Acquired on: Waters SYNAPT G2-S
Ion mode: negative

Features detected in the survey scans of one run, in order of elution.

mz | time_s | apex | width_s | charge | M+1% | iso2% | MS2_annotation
219.063 | 262 | 4.2e3 | 24 | - | - | - |
479.188 | 262 | 2.9e3 | 20 | - | - | - |
373.149 | 266 | 9.6e3 | 12 | - | - | - |
183.102 | 266 | 5.1e3 | 24 | - | - | - |
153.092 | 266 | 4.6e3 | 15 | - | - | - |
269.150 | 270 | 1.1e6 | 13 | 1 | 12 | 1 | C13H21N2O4-
495.222 | 270 | 1.1e5 | 13 | - | - | - |
337.137 | 270 | 3.5e4 | 17 | - | - | - | C14H22N2NaO6-
251.139 | 270 | 2.0e4 | 13 | - | - | - |
145.062 | 270 | 1.8e4 | 17 | - | - | - |
127.051 | 270 | 1.0e4 | 17 | - | - | - |
389.144 | 270 | 5.7e3 | 17 | 1 | 27 | - |
243.124 | 270 | 5.5e3 | 25 | - | - | - |
405.124 | 270 | 3.8e3 | 17 | - | - | - |
345.155 | 274 | 3.0e6 | 17 | 1 | 15 | - | C16H25O8-
691.315 | 274 | 4.9e5 | 25 | - | - | - |
713.297 | 274 | 3.2e5 | 24 | - | - | - |
637.293 | 274 | 7.7e4 | 13 | - | - | - |
445.079 | 274 | 7.1e3 | 28 | - | - | - |
368.079 | 274 | 7.0e3 | 24 | - | - | - |
385.168 | 274 | 5.7e3 | 17 | 1 | 13 | - |
465.107 | 274 | 4.3e3 | 24 | - | - | - |
375.165 | 274 | 3.5e3 | 40 | 1 | 24 | - |
327.145 | 274 | 3.4e3 | 21 | - | - | - |
285.134 | 274 | 2.8e3 | 20 | - | - | - |
405.175 | 279 | 8.6e4 | 17 | 1 | 17 | - |
245.139 | 279 | 2.7e4 | 20 | - | - | - |
385.185 | 279 | 1.8e4 | 17 | 1 | 20 | - |
427.157 | 279 | 1.5e4 | 20 | 1 | 19 | - |
445.207 | 279 | 1.1e4 | 25 | 1 | 27 | - |
267.122 | 279 | 7.6e3 | 20 | - | - | - |
348.174 | 279 | 7.3e3 | 25 | - | - | - |
231.033 | 279 | 6.8e3 | 12 | - | - | - |
431.190 | 279 | 5.1e3 | 17 | 1 | 25 | - |
227.128 | 279 | 4.3e3 | 21 | - | - | - |
361.186 | 279 | 2.6e3 | 28 | - | - | - |
383.153 | 282 | 3.7e4 | 13 | - | - | - |
363.165 | 282 | 1.4e4 | 17 | 1 | 16 | - |
201.023 | 282 | 1.2e4 | 13 | - | - | - |
385.148 | 282 | 9.3e3 | 17 | 1 | 17 | - |
425.144 | 282 | 8.9e3 | 17 | - | - | - |
217.018 | 282 | 8.0e3 | 12 | - | - | - |
203.129 | 282 | 4.2e3 | 17 | - | - | - |
425.180 | 282 | 3.1e3 | 20 | - | - | - |
616.277 | 282 | 2.6e3 | 25 | - | - | - |
319.191 | 287 | 4.1e4 | 24 | - | - | - | C19H27O4-
269.140 | 287 | 8.8e3 | 15 | - | - | - |
345.155 | 290 | 1.6e6 | 12 | 1 | 14 | 2 | C16H25O8-
713.299 | 290 | 1.4e5 | 20 | - | - | - |
413.143 | 290 | 8.8e4 | 12 | 1 | 16 | - |
389.091 | 290 | 4.4e4 | 12 | 1 | 16 | - |
781.285 | 290 | 1.4e4 | 33 | - | - | - |
715.305 | 290 | 9.0e3 | 28 | - | - | - |
481.130 | 290 | 8.1e3 | 12 | 1 | 21 | - |
411.072 | 290 | 5.3e3 | 12 | - | - | - |
509.238 | 290 | 4.9e3 | 17 | - | - | - |
444.072 | 290 | 4.6e3 | 12 | - | - | - |
429.109 | 290 | 3.8e3 | 20 | 1 | 23 | - |
549.117 | 290 | 3.8e3 | 12 | 1 | 22 | - |
465.108 | 290 | 3.6e3 | 20 | - | - | - |
403.113 | 290 | 3.2e3 | 20 | - | - | - |
490.077 | 290 | 2.9e3 | 28 | - | - | - |
329.070 | 294 | 3.5e4 | 12 | - | - | - |
513.233 | 294 | 7.5e3 | 23 | - | - | - |
383.171 | 294 | 4.8e3 | 15 | - | - | - |
393.240 | 294 | 3.2e3 | 15 | - | - | - |
338.070 | 299 | 2.7e4 | 13 | - | - | - |
381.137 | 299 | 1.0e4 | 16 | - | - | - |
199.098 | 299 | 7.2e3 | 20 | - | - | - |
258.113 | 299 | 6.4e3 | 13 | - | - | - |
283.118 | 299 | 4.0e3 | 28 | - | - | - |
611.266 | 299 | 2.8e3 | 21 | - | - | - |
398.127 | 302 | 3.3e4 | 13 | 1 | 21 | - |
385.186 | 302 | 1.3e4 | 21 | 1 | 20 | - |
387.165 | 302 | 1.0e4 | 16 | 1 | 18 | - |
477.213 | 302 | 3.7e3 | 21 | - | - | - |
481.243 | 302 | 3.2e3 | 16 | - | - | - |
355.103 | 302 | 3.0e3 | 16 | - | - | - |
425.180 | 307 | 3.9e4 | 16 | - | - | - |
229.018 | 307 | 3.1e4 | 13 | 1 | 10 | 4 | C9H9O5S-
433.207 | 307 | 9.0e3 | 16 | 1 | 22 | - |
149.061 | 307 | 5.6e3 | 13 | - | - | - |
185.118 | 307 | 3.3e3 | 16 | - | - | - |
345.155 | 310 | 1.1e5 | 13 | - | - | - |
243.124 | 310 | 5.4e4 | 16 | 1 | 13 | - | C12H19O5-
265.105 | 310 | 2.8e4 | 16 | 1 | 13 | - | C12H18NaO5-
477.102 | 310 | 2.7e4 | 23 | 1 | 24 | - | C22H21O12-
199.134 | 310 | 2.0e4 | 16 | - | - | - |
455.154 | 310 | 1.2e4 | 16 | - | - | - |
361.150 | 310 | 1.1e4 | 16 | 1 | 16 | - |
499.084 | 310 | 7.6e3 | 23 | 1 | 25 | - |
245.049 | 310 | 4.4e3 | 13 | - | - | - |
333.093 | 310 | 3.3e3 | 16 | - | - | - |
226.018 | 315 | 1.0e4 | 15 | - | - | - |
347.170 | 315 | 6.7e3 | 15 | - | - | - |
396.110 | 315 | 4.8e3 | 12 | - | - | - |
479.227 | 315 | 3.8e3 | 20 | - | - | - |
174.956 | 319 | 3.6e3 | 81 | - | - | - |
407.190 | 322 | 1.1e4 | 12 | 1 | 11 | 58 |
342.100 | 322 | 9.1e3 | 12 | - | - | - |
405.175 | 327 | 1.3e4 | 16 | 1 | 20 | - |
383.170 | 327 | 6.4e3 | 13 | - | - | - |
509.237 | 327 | 4.4e3 | 16 | 1 | 31 | - |
273.170 | 327 | 3.8e3 | 25 | 1 | 14 | - |
112.986 | 327 | 3.7e3 | 45 | - | - | - |
381.118 | 327 | 3.3e3 | 13 | - | - | - |
497.201 | 327 | 2.9e3 | 20 | - | - | - |
427.157 | 327 | 2.7e3 | 16 | - | - | - |
199.097 | 330 | 1.7e4 | 25 | - | - | - |
221.079 | 330 | 1.1e4 | 25 | 1 | 10 | - | C10H14NaO4-
445.189 | 335 | 1.2e4 | 13 | - | - | - |
185.118 | 335 | 4.6e3 | 20 | - | - | - |
541.263 | 335 | 3.5e3 | 21 | - | - | - |
439.160 | 339 | 4.0e5 | 13 | 1 | 19 | - | C21H27O10-
461.141 | 339 | 8.2e4 | 13 | - | - | - |
543.279 | 339 | 8.2e4 | 17 | 1 | 26 | - |
473.144 | 339 | 3.0e4 | 13 | - | - | - |
265.059 | 339 | 1.5e4 | 25 | - | - | - | C13H10N2NaO3-
529.128 | 339 | 8.4e3 | 13 | - | - | - |
243.032 | 343 | 1.1e5 | 12 | - | - | - |
377.180 | 343 | 1.2e4 | 15 | 1 | 16 | - |
155.108 | 343 | 6.6e3 | 15 | - | - | - |
399.163 | 343 | 3.2e3 | 20 | - | - | - |
347.170 | 347 | 2.8e5 | 12 | 1 | 14 | - |
383.169 | 347 | 2.9e4 | 17 | - | - | - |
415.156 | 347 | 2.7e4 | 12 | - | - | - |
213.022 | 347 | 1.3e4 | 20 | - | - | - | C9H9O4S-
321.190 | 347 | 1.0e4 | 20 | 1 | 14 | - |
401.144 | 347 | 6.7e3 | 24 | 1 | 13 | - |
375.164 | 347 | 3.9e3 | 17 | - | - | - |
451.156 | 347 | 3.3e3 | 20 | - | - | - |
473.237 | 350 | 6.4e3 | 15 | - | - | - |
396.110 | 355 | 1.3e4 | 17 | 1 | 30 | - |
243.123 | 355 | 8.9e3 | 17 | - | - | - |
283.164 | 355 | 6.6e3 | 20 | - | - | - |
265.105 | 355 | 4.3e3 | 12 | - | - | - |
287.149 | 355 | 4.1e3 | 41 | - | - | - |
253.106 | 355 | 2.5e3 | 20 | - | - | - |
495.221 | 359 | 1.0e5 | 12 | - | - | - |
365.066 | 359 | 5.8e4 | 20 | - | - | - |
345.154 | 359 | 2.5e4 | 17 | - | - | - |
199.097 | 359 | 2.0e4 | 22 | - | - | - |
449.201 | 359 | 9.1e3 | 25 | - | - | - |
461.200 | 359 | 7.2e3 | 20 | - | - | - |
537.231 | 359 | 6.2e3 | 29 | 1 | 37 | - |
610.253 | 359 | 6.2e3 | 12 | - | - | - |
419.227 | 359 | 5.6e3 | 22 | - | - | - |
245.139 | 359 | 4.7e3 | 25 | - | - | - |
563.245 | 359 | 3.9e3 | 17 | - | - | - |
259.155 | 359 | 2.8e3 | 32 | - | - | - |
387.164 | 364 | 3.7e4 | 22 | 1 | 18 | - |
445.206 | 364 | 3.7e4 | 22 | 1 | 24 | - |
317.123 | 364 | 3.4e4 | 17 | - | - | - |
427.159 | 364 | 1.8e4 | 25 | - | - | - |
361.149 | 364 | 1.7e4 | 17 | - | - | - |
409.147 | 364 | 5.9e3 | 29 | - | - | - |
363.201 | 364 | 5.6e3 | 17 | - | - | - |
269.175 | 364 | 2.7e3 | 37 | - | - | - |
429.137 | 364 | 2.7e3 | 22 | - | - | - |
255.124 | 364 | 2.6e3 | 37 | - | - | - |
383.152 | 367 | 5.2e5 | 12 | 1 | 17 | 6 | C19H27O6S-
411.201 | 367 | 1.2e5 | 17 | 1 | 21 | - |
431.227 | 367 | 3.3e4 | 17 | 1 | 21 | - |
439.159 | 367 | 2.5e4 | 17 | 1 | 20 | - |
453.174 | 367 | 2.0e4 | 17 | 1 | 25 | - |
246.075 | 367 | 1.2e4 | 25 | 2 | 24 | - |
479.188 | 367 | 9.3e3 | 17 | - | - | - |
407.191 | 367 | 8.7e3 | 17 | - | - | - |
505.201 | 367 | 6.5e3 | 24 | - | - | - |
403.159 | 367 | 5.0e3 | 25 | - | - | - |
445.169 | 367 | 4.2e3 | 32 | - | - | - |
425.143 | 367 | 3.0e3 | 24 | - | - | - |
455.153 | 367 | 3.0e3 | 20 | - | - | - |
539.249 | 372 | 6.0e5 | 12 | 1 | 25 | - |
431.191 | 372 | 7.4e4 | 16 | 1 | 20 | - |
201.113 | 372 | 5.8e4 | 17 | - | - | - |
387.201 | 372 | 1.3e4 | 16 | - | - | - |
179.108 | 372 | 1.3e4 | 24 | - | - | - |
223.096 | 372 | 1.2e4 | 20 | - | - | - |
389.216 | 372 | 9.8e3 | 12 | - | - | - |
497.237 | 372 | 6.1e3 | 29 | - | - | - |
409.184 | 372 | 4.7e3 | 24 | 1 | 23 | - |
385.186 | 372 | 4.5e3 | 25 | - | - | - |
577.225 | 372 | 4.2e3 | 12 | - | - | - |
221.081 | 372 | 3.2e3 | 29 | - | - | - |
493.228 | 376 | 1.9e5 | 20 | - | - | - |
425.181 | 376 | 2.4e4 | 17 | 1 | 20 | 11 |
267.124 | 376 | 1.5e4 | 17 | - | - | - |
462.176 | 376 | 1.5e4 | 20 | - | - | - |
510.278 | 376 | 1.5e4 | 24 | - | - | - |
548.306 | 376 | 1.2e4 | 17 | 1 | 30 | - |
213.150 | 376 | 9.4e3 | 17 | - | - | - |
410.127 | 376 | 5.5e3 | 25 | - | - | - |
357.155 | 376 | 3.8e3 | 20 | - | - | - |
253.144 | 376 | 3.3e3 | 20 | - | - | - |
541.264 | 379 | 4.4e5 | 16 | - | - | - |
433.207 | 379 | 2.7e5 | 16 | 1 | 18 | - | C20H33O10-
213.113 | 379 | 1.1e5 | 16 | 1 | 11 | - |
525.269 | 379 | 1.1e5 | 16 | 1 | 27 | - |
455.189 | 379 | 3.1e4 | 16 | 1 | 22 | - |
